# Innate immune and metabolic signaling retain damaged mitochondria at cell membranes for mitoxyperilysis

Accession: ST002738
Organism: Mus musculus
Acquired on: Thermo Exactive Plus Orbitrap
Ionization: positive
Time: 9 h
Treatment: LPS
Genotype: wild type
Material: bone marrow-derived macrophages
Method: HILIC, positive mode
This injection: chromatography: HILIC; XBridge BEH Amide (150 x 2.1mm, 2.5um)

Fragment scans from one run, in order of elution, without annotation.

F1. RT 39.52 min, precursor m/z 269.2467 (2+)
mass_to_charge <- c(55.0545, 57.0702, 67.0543, 68.9972, 69.0699, 71.0855, 79.0541, 81.0699, 83.0855, 85.1011, 93.0699, 95.0855, 97.0648, 97.1012, 107.0855, 109.1012, 111.0076, 111.0804, 111.1169, 121.1012, 123.1168, 125.0961, 125.1325, 135.1168, 137.1326, 139.0026, 139.1118, 149.1324, 157.0132, 163.1482, 173.1324, 209.1324, 213.0759, 219.2105, 237.2210, 251.1792)
y <- c(9, 29, 8, 4, 26, 9, 5, 16, 25, 4, 9, 19, 7, 19, 10, 11, 22, 6, 7, 16, 7, 4, 3, 15, 4, 100, 4, 12, 34, 8, 3, 2, 4, 9, 4, 4)

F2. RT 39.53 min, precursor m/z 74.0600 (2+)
mass_to_charge <- c(56.0498, 57.0338, 59.0368, 74.0600)
y <- c(13, 32, 2, 100)

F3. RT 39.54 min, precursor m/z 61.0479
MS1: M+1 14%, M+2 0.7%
mass_to_charge <- c(61.0417, 61.0480)
y <- c(17, 100)

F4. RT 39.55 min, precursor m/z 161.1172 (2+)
mass_to_charge <- c(52.1272, 53.8350, 54.8890, 55.0546, 57.0234, 57.0701, 57.3002, 59.0493, 72.2080, 74.6657, 87.0440, 88.3973, 91.0543, 91.6220, 93.0701, 94.8425, 100.9716, 101.0084, 101.9713, 105.0698, 107.6100, 108.1177, 118.9675, 119.0190, 119.0854, 133.0647, 133.1012, 136.3519, 137.0296, 143.0354, 146.6821, 179.0402)
y <- c(3, 3, 3, 8, 4, 8, 3, 4, 4, 4, 100, 4, 3, 6, 5, 3, 4, 18, 4, 35, 4, 4, 4, 87, 32, 90, 28, 3, 38, 4, 4, 8)

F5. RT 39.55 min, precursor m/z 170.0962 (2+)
mass_to_charge <- c(59.0606, 68.0495, 70.0651, 92.0494, 93.0573, 111.0916, 153.0701, 170.0963, 175.9719)
y <- c(1, 1, 1, 8, 8, 14, 1, 100, 1)

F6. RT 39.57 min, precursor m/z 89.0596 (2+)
mass_to_charge <- c(50.5458, 53.5533, 56.5078, 58.0290, 70.5661, 71.0685, 72.0444, 72.0807, 72.1657, 80.8464, 89.0597)
y <- c(3, 3, 3, 4, 3, 3, 22, 7, 3, 3, 100)

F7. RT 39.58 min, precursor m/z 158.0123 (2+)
mass_to_charge <- c(56.9651, 57.9351, 93.9558, 98.9753, 116.9719, 116.9859, 131.9954, 134.9586, 134.9964, 152.9692, 153.0070)
y <- c(6, 2, 2, 100, 31, 81, 2, 3, 40, 12, 5)

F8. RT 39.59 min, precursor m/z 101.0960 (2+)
mass_to_charge <- c(53.0026, 55.0546, 56.0498, 57.0702, 59.0494, 59.0606, 60.0446)
y <- c(6, 30, 3, 100, 7, 10, 2)

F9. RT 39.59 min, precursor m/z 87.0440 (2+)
mass_to_charge <- c(59.0494, 59.0606, 69.0335, 70.0652, 87.0440)
y <- c(16, 2, 5, 100, 84)

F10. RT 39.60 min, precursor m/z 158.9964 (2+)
mass_to_charge <- c(56.9651, 72.0444, 98.9753, 99.9787, 114.0549, 116.9859, 117.0697, 117.9891, 131.0855, 131.1181, 134.9965, 136.0001, 153.0069, 153.9672)
y <- c(10, 17, 100, 8, 8, 86, 4, 5, 11, 3, 41, 3, 4, 5)

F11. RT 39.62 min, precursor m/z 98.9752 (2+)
mass_to_charge <- c(56.9651, 71.0492, 98.9753, 116.9859)
y <- c(100, 4, 53, 41)

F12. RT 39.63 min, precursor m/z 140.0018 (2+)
mass_to_charge <- c(56.9651, 98.0600, 98.9753, 116.9859, 134.9965, 153.0070)
y <- c(15, 2, 100, 80, 38, 4)

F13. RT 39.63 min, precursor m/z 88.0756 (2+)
mass_to_charge <- c(56.0497, 60.0446, 70.0652, 71.0491, 72.9981, 88.0757)
y <- c(1, 3, 30, 2, 4, 100)

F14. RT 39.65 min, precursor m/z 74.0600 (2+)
mass_to_charge <- c(56.0498, 57.0338, 74.0600)
y <- c(12, 26, 100)

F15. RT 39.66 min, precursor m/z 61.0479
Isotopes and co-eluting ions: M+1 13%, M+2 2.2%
mass_to_charge <- c(61.0417, 61.0479)
y <- c(18, 100)

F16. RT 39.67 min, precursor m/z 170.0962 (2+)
mass_to_charge <- c(68.0495, 70.0652, 92.0495, 93.0573, 111.0917, 170.0964)
y <- c(1, 2, 9, 9, 14, 100)

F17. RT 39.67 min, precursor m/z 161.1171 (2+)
mass_to_charge <- c(50.4027, 52.6516, 53.2464, 55.0545, 57.0701, 59.0493, 60.0445, 64.5863, 66.4665, 67.3470, 71.9330, 72.0808, 81.0699, 87.0440, 91.0541, 96.9952, 101.0085, 105.0699, 112.0584, 116.2695, 119.0189, 119.0854, 119.9674, 132.8555, 133.0647, 133.1012, 137.0294, 138.6249, 143.0360, 143.0856, 145.9621, 158.8861, 175.1581, 179.0401, 179.0584, 179.4844)
y <- c(2, 3, 3, 5, 15, 4, 2, 3, 2, 3, 3, 5, 3, 100, 4, 4, 14, 22, 3, 3, 94, 27, 5, 3, 75, 16, 35, 3, 3, 4, 3, 3, 3, 5, 3, 3)

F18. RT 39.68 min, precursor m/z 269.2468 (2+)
mass_to_charge <- c(55.0545, 57.0701, 67.0543, 68.9972, 69.0699, 71.0856, 79.0541, 81.0699, 83.0855, 85.1011, 93.0698, 95.0855, 97.0647, 97.1011, 107.0855, 109.1011, 111.0076, 111.0804, 111.1168, 121.1012, 123.1168, 125.0960, 129.0182, 135.1167, 137.1324, 139.0026, 139.1118, 149.1325, 157.0132, 157.1012, 163.1479, 185.1324, 195.1165, 219.2103, 237.2209, 251.1796)
y <- c(11, 31, 8, 5, 29, 11, 4, 16, 25, 7, 9, 18, 7, 25, 12, 14, 21, 8, 9, 16, 7, 5, 3, 17, 3, 100, 3, 11, 37, 3, 6, 3, 3, 9, 5, 5)

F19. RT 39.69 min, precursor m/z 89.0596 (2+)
mass_to_charge <- c(51.5907, 58.0290, 61.9325, 62.6655, 66.6506, 68.4768, 69.4242, 72.0444, 76.2818, 78.7913, 86.2377, 86.7323, 89.0596, 93.9421)
y <- c(3, 5, 3, 2, 2, 3, 3, 13, 3, 2, 3, 3, 100, 3)

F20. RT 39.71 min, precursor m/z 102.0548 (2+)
mass_to_charge <- c(56.0498, 57.0702, 58.0654, 58.0735, 60.0446, 60.0810, 74.0600, 84.0444, 84.0807, 85.0283, 102.0549)
y <- c(100, 12, 3, 14, 14, 15, 6, 29, 2, 4, 22)

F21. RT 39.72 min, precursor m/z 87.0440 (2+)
mass_to_charge <- c(59.0494, 59.0606, 69.0336, 70.0652, 87.0440)
y <- c(18, 6, 6, 100, 85)

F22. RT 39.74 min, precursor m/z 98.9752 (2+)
mass_to_charge <- c(56.9651, 71.0492, 98.9753, 116.9859)
y <- c(100, 3, 51, 41)

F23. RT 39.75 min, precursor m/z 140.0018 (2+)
mass_to_charge <- c(56.9651, 98.9753, 116.9859, 134.9964, 153.0071)
y <- c(14, 100, 79, 33, 5)

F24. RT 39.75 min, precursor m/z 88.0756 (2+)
mass_to_charge <- c(56.9650, 60.0446, 70.0652, 71.0492, 72.9980, 88.0757)
y <- c(1, 3, 29, 2, 3, 100)

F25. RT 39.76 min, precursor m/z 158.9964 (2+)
mass_to_charge <- c(56.9650, 57.0701, 71.0491, 72.0444, 98.9753, 99.9786, 114.0549, 115.1230, 116.9858, 117.0698, 117.9892, 131.0854, 131.1178, 134.9964, 136.0000, 153.0069, 153.9670)
y <- c(12, 3, 3, 17, 100, 7, 8, 2, 83, 3, 6, 10, 3, 41, 3, 4, 3)

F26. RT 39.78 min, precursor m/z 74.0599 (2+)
mass_to_charge <- c(56.0498, 57.0338, 74.0600)
y <- c(13, 30, 100)

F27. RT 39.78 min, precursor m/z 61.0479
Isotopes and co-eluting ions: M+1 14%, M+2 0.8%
mass_to_charge <- c(61.0417, 61.0480)
y <- c(17, 100)

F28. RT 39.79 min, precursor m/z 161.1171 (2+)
mass_to_charge <- c(53.2958, 57.0701, 59.0494, 59.3357, 66.1451, 66.2727, 67.3734, 72.0807, 80.4429, 87.0441, 91.0541, 91.6228, 93.9695, 101.0083, 101.9717, 105.0699, 112.6701, 118.9672, 119.0190, 119.0856, 119.9674, 133.0648, 133.1013, 137.0298, 142.6486, 149.7560, 157.9767, 159.0280, 166.6865, 173.1675)
y <- c(3, 16, 6, 3, 3, 2, 3, 5, 3, 100, 4, 5, 4, 18, 4, 26, 3, 7, 88, 20, 6, 74, 22, 27, 3, 4, 3, 4, 3, 3)

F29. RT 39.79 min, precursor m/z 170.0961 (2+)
mass_to_charge <- c(59.0606, 68.0495, 70.0652, 92.0494, 93.0572, 110.0681, 111.0917, 153.0700, 170.0964)
y <- c(1, 1, 2, 9, 8, 1, 13, 1, 100)

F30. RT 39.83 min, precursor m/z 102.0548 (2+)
mass_to_charge <- c(56.0498, 57.0701, 58.0654, 58.0735, 60.0446, 60.0810, 74.0600, 84.0444, 84.0807, 85.0284, 102.0549)
y <- c(100, 13, 3, 13, 17, 12, 8, 28, 3, 3, 19)

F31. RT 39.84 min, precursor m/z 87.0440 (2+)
mass_to_charge <- c(53.0388, 59.0494, 59.0606, 69.0335, 70.0652, 87.0440)
y <- c(2, 17, 7, 6, 97, 100)

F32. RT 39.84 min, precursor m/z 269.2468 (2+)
mass_to_charge <- c(55.0545, 57.0702, 67.0543, 68.9972, 69.0699, 71.0855, 79.0541, 81.0699, 83.0855, 85.1011, 93.0698, 95.0855, 97.0647, 97.1012, 107.0854, 109.1012, 111.0076, 111.0804, 111.1168, 121.1012, 123.1168, 125.0962, 135.1168, 137.1326, 139.0026, 139.1118, 149.1324, 157.0131, 163.1482, 171.1170, 173.1326, 213.0757, 213.1637, 219.2103, 237.2211, 251.1792)
y <- c(12, 28, 9, 5, 31, 12, 4, 18, 28, 6, 11, 18, 10, 21, 13, 11, 20, 6, 11, 15, 6, 6, 17, 4, 100, 5, 12, 34, 5, 3, 3, 4, 3, 10, 4, 5)

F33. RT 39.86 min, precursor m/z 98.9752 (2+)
mass_to_charge <- c(56.9650, 71.0491, 98.9753, 116.9858)
y <- c(100, 3, 53, 40)

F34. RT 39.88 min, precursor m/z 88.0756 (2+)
mass_to_charge <- c(56.0497, 60.0446, 70.0652, 71.0492, 72.9981, 88.0756)
y <- c(1, 4, 29, 2, 3, 100)

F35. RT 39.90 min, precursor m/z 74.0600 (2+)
mass_to_charge <- c(56.0498, 57.0338, 74.0600)
y <- c(13, 29, 100)

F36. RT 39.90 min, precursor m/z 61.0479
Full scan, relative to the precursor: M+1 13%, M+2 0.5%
mass_to_charge <- c(61.0417, 61.0479)
y <- c(18, 100)

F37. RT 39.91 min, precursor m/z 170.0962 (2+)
mass_to_charge <- c(68.0496, 70.0652, 92.0495, 93.0573, 111.0917, 163.9771, 170.0964)
y <- c(1, 2, 9, 9, 12, 1, 100)

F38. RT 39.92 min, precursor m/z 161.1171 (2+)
mass_to_charge <- c(52.6309, 54.3034, 56.7072, 57.0702, 59.0493, 59.7408, 65.2697, 72.0808, 81.0698, 87.0440, 91.0539, 96.9951, 99.9495, 100.9715, 101.0084, 101.8988, 103.9746, 105.0697, 111.4706, 115.0542, 117.0700, 118.9823, 118.9902, 119.0190, 119.0855, 119.9675, 133.0648, 133.1014, 137.0294, 137.0462, 155.9454, 167.5719)
y <- c(3, 3, 3, 7, 5, 3, 3, 5, 6, 89, 4, 6, 4, 3, 18, 3, 3, 27, 3, 4, 5, 4, 3, 100, 38, 7, 86, 16, 28, 4, 3, 4)

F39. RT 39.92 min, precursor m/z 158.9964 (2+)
mass_to_charge <- c(56.9651, 71.0491, 72.0444, 81.0699, 98.9753, 99.9786, 114.0550, 116.9859, 117.0699, 117.9890, 131.0855, 131.1180, 134.9964, 136.0002, 153.0071, 153.9670)
y <- c(11, 2, 15, 2, 100, 7, 7, 79, 4, 4, 9, 3, 37, 3, 4, 4)

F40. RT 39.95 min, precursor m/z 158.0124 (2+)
mass_to_charge <- c(56.9651, 57.9350, 98.9753, 116.9719, 116.9859, 131.9953, 134.9586, 134.9964, 152.9692, 153.0070)
y <- c(7, 3, 100, 32, 82, 3, 3, 44, 11, 5)
